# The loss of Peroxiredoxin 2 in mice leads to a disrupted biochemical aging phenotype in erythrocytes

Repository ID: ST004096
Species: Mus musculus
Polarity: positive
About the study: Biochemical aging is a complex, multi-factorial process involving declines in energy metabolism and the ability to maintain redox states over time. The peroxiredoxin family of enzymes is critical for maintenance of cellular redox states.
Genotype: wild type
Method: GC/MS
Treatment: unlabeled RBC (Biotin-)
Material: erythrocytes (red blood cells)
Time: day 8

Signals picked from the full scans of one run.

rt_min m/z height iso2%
8.32 206.7 1.6e5 -
8.32 96.2 7.5e4 -
8.33 133.1 8.4e4 -
8.34 191.1 7.0e4 -
8.35 149.2 6.4e4 -
8.35 146.5 1.3e5 -
8.36 58.2 6.2e4 -
8.36 193.1 6.8e4 -
8.38 314.2 1.6e5 -
8.38 205.4 8.4e4 -
8.38 171.1 7.8e4 -
8.38 191.4 6.3e4 -
8.38 114.2 1.3e5 -
8.38 100.1 1.3e5 -
8.38 143.1 1.2e5 -
8.38 329.2 1.2e5 -
8.38 148.1 9.9e4 -
8.38 330.4 8.8e4 -
8.38 116.2 7.5e4 -
8.38 59.1 6.8e4 -
8.39 72.2 1.4e5 -
8.39 146.0 7.2e4 -
8.39 208.1 1.5e5 -
8.40 146.6 1.3e5 -
8.40 281.1 1.3e5 -
8.42 205.3 7.1e4 -
8.43 206.2 8.4e4 -
8.43 149.2 6.2e4 -
8.45 76.0 7.4e4 -
8.46 281.3 7.0e4 -
8.47 72.2 8.4e4 -
8.48 260.3 1.7e5 -
8.48 78.1 6.3e4 -
8.48 148.5 8.4e4 -
8.49 154.1 8.7e4 -
8.50 247.2 6.6e4 -
8.50 129.1 2.2e5 -
8.50 74.1 9.4e4 -
8.50 203.3 6.5e4 -
8.51 71.8 8.9e4 -
8.51 214.2 9.3e4 -
8.51 59.1 6.3e4 -
8.52 299.1 1.8e5 -
8.52 115.1 1.2e5 -
8.52 116.1 9.9e4 -
8.52 100.0 8.0e4 -
8.52 211.2 7.7e4 -
8.52 300.2 7.0e4 -
8.53 69.1 9.4e4 -
8.53 133.0 8.4e4 -
8.54 77.3 7.5e4 -
8.55 206.6 8.6e4 -
8.55 70.1 6.6e4 -
8.55 120.1 7.9e4 -
8.55 204.2 6.9e4 -
8.57 58.1 2.1e5 -
8.57 84.1 1.3e5 -
8.57 191.1 8.5e4 -
8.57 280.8 6.9e4 -
8.57 192.1 8.0e4 -
8.58 76.1 7.8e4 -
8.60 193.2 6.6e4 -
8.60 133.1 6.8e4 -
8.62 70.1 7.6e4 -
8.65 281.1 9.2e4 -
8.66 209.1 1.1e5 -
8.66 217.2 8.8e4 -
8.67 369.1 2.2e5 13
8.67 148.2 1.2e5 -
8.67 299.2 1.2e5 -
8.67 298.1 9.1e4 -
8.67 225.1 6.9e4 -
8.67 146.5 1.4e5 -
8.68 191.1 7.4e4 -
8.69 133.1 1.2e5 -
8.70 74.2 1.2e5 -
8.70 72.1 7.8e4 -
8.70 283.2 7.2e4 -
8.70 211.1 2.0e5 -
8.70 76.0 8.3e4 -
8.70 131.3 7.2e4 -
8.70 210.1 7.6e4 -
8.71 96.2 6.6e4 -
8.71 209.2 7.6e4 -
8.75 76.0 6.8e4 -
8.75 221.2 7.6e4 27
8.75 65.8 6.7e4 -
8.76 281.1 1.2e5 -
8.76 355.2 7.1e4 -
8.76 149.1 1.0e5 -
8.76 266.8 6.6e4 -
8.77 209.1 1.1e5 -
8.77 206.1 8.2e4 -
8.79 145.3 8.9e4 -
8.79 72.4 3.2e5 -
8.79 102.1 1.8e5 14
8.79 141.4 1.4e5 -
8.79 218.2 1.3e5 -
8.79 140.6 1.2e5 -
8.79 69.0 1.1e5 -
